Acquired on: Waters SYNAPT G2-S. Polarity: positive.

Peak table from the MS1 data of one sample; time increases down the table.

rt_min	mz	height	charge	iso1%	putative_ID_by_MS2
1.47	748.538	3.4e4	-	-
1.47	433.254	1.4e4	-	-
1.53	133.076	8.9e4	-	-
1.53	613.180	2.4e3	-	-
1.59	845.525	2.1e5	-	-
1.59	818.568	2.7e4	-	-
1.59	842.505	2.7e4	1	55
1.59	575.501	2.1e4	-	-
1.67	782.566	3.3e6	1	45
1.67	784.579	1.3e6	1	36
1.67	780.550	1.1e6	1	45
1.67	778.535	8.1e4	1	47
1.67	790.535	5.5e4	-	-
1.67	792.552	4.5e4	1	38
1.67	821.530	4.1e4	-	-
1.67	822.533	3.9e4	1	26
1.67	802.534	2.6e4	1	46
1.67	818.506	2.4e4	1	54
1.67	794.564	1.9e4	-	-
1.67	537.164	2.2e3	-	-
1.74	758.567	6.4e6	1	50	C42H81NO8P+
1.74	756.551	9.9e5	-	-
1.74	786.595	4.6e5	1	36
1.74	732.550	1.5e5	-	-
1.74	838.555	1.1e5	1	45	C46H81NO10P+
1.74	766.532	6.8e4	-	-
1.74	754.535	6.2e4	-	-
1.74	744.551	4.4e4	-	-
1.74	768.549	4.1e4	-	-
1.74	623.501	3.1e4	-	-
1.74	824.567	2.6e4	-	-
1.74	746.564	2.1e4	-	-
1.74	842.585	1.8e4	1	43
1.74	847.547	1.6e4	-	-
1.74	788.519	1.6e4	-	-
1.74	125.000	1.5e4	-	-
1.74	795.510	1.2e4	-	-
1.74	836.538	1.1e4	1	50
1.74	799.550	1.0e4	-	-
1.74	813.541	9.4e3	-	-
1.74	800.534	6.8e3	-	-
1.74	828.499	6.5e3	-	-
1.82	496.338	3.6e6	-	-	LPC 16:0, C24H50NO7P [M+H]+
1.82	184.073	3.9e5	1	5
1.82	627.531	6.3e4	1	41
1.82	385.272	6.2e4	1	26
1.82	594.373	4.4e4	-	-
1.82	599.501	4.1e4	1	39
1.82	625.515	3.1e4	-	-
1.82	133.086	2.7e4	-	-
1.82	337.273	2.2e4	-	-
1.82	784.486	2.1e4	-	-
1.82	339.288	1.8e4	-	-
1.82	478.292	1.3e4	-	-
1.82	798.523	8.9e3	-	-
1.82	813.507	2.5e3	-	-
1.82	842.519	2.5e3	-	-
1.88	277.104	2.4e4	-	-
1.88	261.130	1.1e4	-	-
1.88	239.148	3.1e3	-	-
1.96	514.281	2.7e3	-	-
1.96	473.263	2.2e3	-	-
1.96	316.211	1.4e3	-	-
1.96	195.122	1.3e3	-	-
2.02	721.503	3.8e3	1	54
2.02	430.242	2.6e3	-	-
2.02	769.465	1.2e3	-	-
2.08	153.066	2.8e3	-	-
2.08	154.050	1.3e3	-	-
2.16	136.040	6.5e3	-	-
2.16	847.527	1.4e3	-	-
2.16	440.355	1.3e3	-	-
2.22	812.542	1.3e3	-	-
2.31	503.306	2.2e3	-	-
2.36	784.483	2.3e3	-	-
2.36	609.385	1.3e3	-	-
2.36	149.024	1.3e3	-	-
2.45	725.224	1.6e3	-	-
2.45	308.185	1.4e3	-	-
2.51	846.523	2.1e3	-	-
2.51	279.095	1.9e3	-	-
2.51	772.539	1.6e3	-	-
2.51	822.559	1.3e3	-	-
2.56	726.225	1.6e3	1	60
2.56	356.069	1.5e3	-	-
2.56	310.200	1.4e3	-	-
2.56	676.416	1.3e3	-	-
2.56	622.402	1.3e3	-	-
2.65	319.115	2.4e3	-	-
2.65	824.557	1.9e3	1	51
2.70	464.279	4.1e3	-	-
2.70	580.357	3.7e3	1	38
2.79	150.055	3.0e3	-	-
2.79	167.081	1.7e3	-	-
2.79	143.030	1.6e3	-	-
2.79	133.064	1.2e3	-	-
2.84	159.008	1.2e3	-	-
2.93	606.293	3.5e3	-	-
2.93	781.145	2.4e3	1	60
2.93	181.170	2.0e3	-	-
2.93	514.532	2.0e3	1	47
2.93	465.286	1.3e3	-	-
2.93	486.501	1.2e3	-	-
2.98	779.147	3.5e3	-	-
2.98	780.147	3.0e3	-	-
2.98	751.228	2.0e3	1	43
2.98	137.046	2.0e3	-	-
3.04	568.337	2.2e4	1	34	LPC 22:6, C30H50NO7P [M+H]+
3.04	559.296	1.7e3	-	-
3.04	458.470	1.5e3	-	-
3.04	590.319	1.4e3	-	-
3.12	544.337	2.1e4	1	34	C28H51NO7P+
3.12	208.169	1.0e4	-	-
3.12	582.293	3.3e3	-	-
3.12	284.330	2.9e3	-	-
3.12	273.167	1.5e3	-	-
3.12	566.319	1.4e3	-	-
3.18	524.368	5.5e4	1	29	LPC 18:0, C26H54NO7P [M+H]+
3.18	526.290	6.8e3	1	31
3.18	542.319	4.9e3	1	29
3.18	385.271	4.0e3	1	27
3.18	230.247	2.5e3	1	20
3.18	502.326	1.3e3	1	45
3.26	520.337	4.9e4	1	27	LPC 18:2, C26H50NO7P [M+H]+
3.26	522.352	3.3e4	1	28
3.26	184.073	1.5e4	1	7
3.26	502.290	7.9e3	1	35
3.26	562.324	6.5e3	1	32
3.26	558.293	5.9e3	-	-
3.26	361.272	5.5e3	1	30
3.26	560.307	4.9e3	1	28
3.26	169.134	4.7e3	-	-
3.26	705.129	3.4e3	1	64
3.26	482.274	2.3e3	-	-
3.26	209.154	2.2e3	-	-
3.32	104.107	3.4e3	-	-
3.32	510.353	2.4e3	1	30
3.32	500.278	2.1e3	-	-
3.32	564.245	1.3e3	-	-
3.32	506.358	1.2e3	1	34
3.32	583.295	1.2e3	-	-
3.40	496.338	2.4e5	1	23	LPC 16:0, C24H50NO7P [M+H]+
3.40	534.293	2.4e4	1	28
3.40	518.319	1.1e4	1	27
3.40	494.322	6.2e3	1	26
3.40	478.327	4.8e3	1	33
3.40	540.245	1.7e3	-	-
3.40	550.626	1.6e3	-	-
3.40	500.288	1.6e3	-	-
3.40	556.252	1.6e3	-	-
3.40	337.273	1.5e3	1	33
3.46	514.280	2.1e3	1	33
3.46	130.123	1.6e3	-	-
3.46	478.292	1.4e3	-	-
3.46	803.240	1.3e3	-	-
3.46	326.377	1.3e3	-	-
3.52	503.293	2.0e3	1	50
3.60	627.531	5.5e3	1	44
3.60	482.321	5.2e3	1	22
3.60	625.515	2.3e3	1	49
3.60	257.112	1.2e3	-	-
3.66	480.306	3.7e3	1	29
3.74	333.333	8.7e3	-	-
3.74	478.289	1.5e3	-	-
3.80	268.103	3.7e4	1	14
3.80	136.062	3.1e4	1	8
3.80	454.291	7.2e3	1	24
3.80	114.066	5.7e3	-	-
3.80	142.086	5.1e3	-	-
3.80	599.500	2.4e3	1	50
3.80	313.273	1.8e3	1	22
3.80	492.245	1.2e3	-	-
3.88	801.243	5.8e3	-	-
3.88	436.280	2.1e3	1	25
3.94	302.195	4.2e3	1	15
3.94	283.032	2.0e3	-	-
3.94	343.044	1.3e3	-	-
3.94	726.225	1.2e3	-	-
4.00	267.058	3.9e3	-	-
4.00	113.035	2.6e3	-	-
4.00	305.014	2.4e3	-	-
4.00	356.963	1.9e3	-	-
4.00	112.896	1.5e3	-	-
4.00	594.207	1.4e3	1	35
4.00	289.040	1.3e3	-	-
4.08	320.987	1.9e3	-	-
4.08	240.268	1.6e3	-	-
4.14	304.299	1.7e4	1	25
4.14	799.244	8.5e3	-	-
4.14	360.361	6.1e3	1	31
4.14	576.234	5.7e3	1	26
4.22	462.265	4.6e4	1	29
4.22	332.330	3.4e4	-	-
4.22	480.276	2.7e4	1	30	C26H42NO5S+
4.22	498.286	1.5e4	1	30
4.22	516.297	1.5e4	1	33
4.22	554.252	1.2e4	1	29
4.22	533.323	1.2e4	1	29
4.22	592.208	7.6e3	1	27
4.22	337.252	7.6e3	1	25
